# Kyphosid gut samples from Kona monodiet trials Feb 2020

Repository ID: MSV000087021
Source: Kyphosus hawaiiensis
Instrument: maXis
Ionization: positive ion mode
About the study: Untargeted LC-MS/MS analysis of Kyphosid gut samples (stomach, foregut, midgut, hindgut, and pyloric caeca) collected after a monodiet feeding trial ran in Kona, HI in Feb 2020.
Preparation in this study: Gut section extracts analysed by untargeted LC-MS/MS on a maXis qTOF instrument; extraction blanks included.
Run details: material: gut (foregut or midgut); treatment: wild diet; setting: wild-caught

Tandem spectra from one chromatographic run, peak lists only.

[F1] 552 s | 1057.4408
m/z (Th)	Relative intensity
529.224	999
530.227	367
531.238	318
532.244	85

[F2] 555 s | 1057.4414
m/z (Th)	Relative intensity
529.224	999
530.228	338
531.236	176
532.242	47

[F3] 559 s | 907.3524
m/z (Th)	Relative intensity
907.351	999
515.195	10

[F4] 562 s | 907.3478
m/z (Th)	Relative intensity
907.349	999
515.200	7
347.097	6
184.889	6

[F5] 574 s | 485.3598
m/z (Th)	Relative intensity
485.361	999
184.888	159
483.350	95
482.528	80
347.100	54

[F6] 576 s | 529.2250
m/z (Th)	Relative intensity
529.223	999
456.232	149
184.889	120
190.902	119
457.236	102
80.947	59
191.901	47
181.082	36
158.971	36
162.908	35
501.218	34

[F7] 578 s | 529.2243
m/z (Th)	Relative intensity
529.225	999
184.889	156
456.233	143
457.234	142
190.903	122
300.288	77
526.289	57
442.214	47

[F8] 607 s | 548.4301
m/z (Th)	Relative intensity
548.430	999
320.217	52

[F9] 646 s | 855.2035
m/z (Th)	Relative intensity
855.206	999
226.951	212
357.065	115
216.923	106
223.065	95
158.965	85
355.074	69
352.903	47
356.071	45
788.567	38
299.069	36

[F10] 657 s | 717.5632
m/z (Th)	Relative intensity
717.561	999
461.323	165
167.069	117
551.500	84
216.923	61
439.345	60
440.347	60
573.489	51
715.547	43
462.328	39
347.093	36
181.083	30
552.501	29
574.480	27

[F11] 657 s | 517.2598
m/z (Th)	Relative intensity
517.261	999
347.094	240
515.362	135
90.976	92
158.964	72
488.215	71
83.059	70
348.101	65
184.889	47
515.451	44

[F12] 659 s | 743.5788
m/z (Th)	Relative intensity
743.578	999
200.955	145
232.910	135
226.951	120
461.323	117
216.922	78
237.110	69
164.920	67
577.523	66
439.349	64
167.070	62
741.591	60
142.937	59
158.963	59
741.681	58
440.348	52
123.039	50

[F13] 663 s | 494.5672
m/z (Th)	Relative intensity
494.567	999
90.976	220
158.964	213
226.954	60
237.113	31
184.891	30
447.218	28

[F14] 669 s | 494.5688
m/z (Th)	Relative intensity
494.566	999
90.976	358
158.965	303
226.953	75
242.284	42
184.892	39

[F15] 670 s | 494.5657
m/z (Th)	Relative intensity
494.566	999
158.965	380
90.975	287
226.953	105
187.035	44
361.109	41

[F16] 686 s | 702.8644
m/z (Th)	Relative intensity
226.952	999
158.965	226
362.928	118
90.976	79
430.916	44
294.940	39
227.953	30
200.954	24

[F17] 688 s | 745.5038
m/z (Th)	Relative intensity
83.060	999
200.953	263
226.952	128
84.063	102
158.963	83
336.930	81
606.536	73
685.436	60
686.440	56
743.588	55
607.547	54
270.978	44
90.976	33
745.493	29
216.923	27
347.094	27

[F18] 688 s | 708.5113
m/z (Th)	Relative intensity
551.328	999
607.390	881
495.265	657
663.451	631
608.392	373
496.271	334
552.332	329
200.954	315
664.457	295
226.951	186
439.202	125
158.961	90
609.402	76
553.329	62
665.460	61
708.512	47
705.380	45
90.977	44

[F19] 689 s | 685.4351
m/z (Th)	Relative intensity
685.435	999

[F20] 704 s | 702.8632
m/z (Th)	Relative intensity
226.952	999
158.964	272
362.925	135
90.976	65
294.939	58
227.956	56
430.912	46

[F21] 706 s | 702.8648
m/z (Th)	Relative intensity
226.953	999
158.964	253
362.928	172
90.976	72
430.912	51
294.940	48
227.958	27

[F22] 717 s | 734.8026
m/z (Th)	Relative intensity
226.952	999
158.965	286
362.929	146
731.581	68
430.916	64
732.585	63
90.976	57
294.941	50
227.956	50
691.509	43
228.956	33
667.523	29

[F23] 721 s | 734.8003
m/z (Th)	Relative intensity
226.952	999
158.964	278
362.928	102
430.915	79
90.976	77
691.512	54
294.940	54
667.528	34
668.531	33
227.955	30
498.898	30
732.576	30
673.502	24
731.579	23

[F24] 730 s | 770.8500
m/z (Th)	Relative intensity
226.952	999
158.964	186
362.927	166
430.913	122
294.939	56
90.976	45
227.957	26
363.933	20

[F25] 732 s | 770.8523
m/z (Th)	Relative intensity
226.952	999
362.926	203
158.964	155
430.915	110
294.939	51
90.976	50

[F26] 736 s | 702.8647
m/z (Th)	Relative intensity
226.953	999
158.964	173
362.928	146
90.977	76
430.912	47
294.940	36

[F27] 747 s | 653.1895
m/z (Th)	Relative intensity
653.190	999
226.952	314
347.096	302
200.953	291
158.964	167
336.929	165
174.954	116
329.085	97
533.267	91
310.928	61
404.913	54
90.977	53
472.902	52
362.928	47
348.101	41
378.913	39
242.941	33
534.265	28
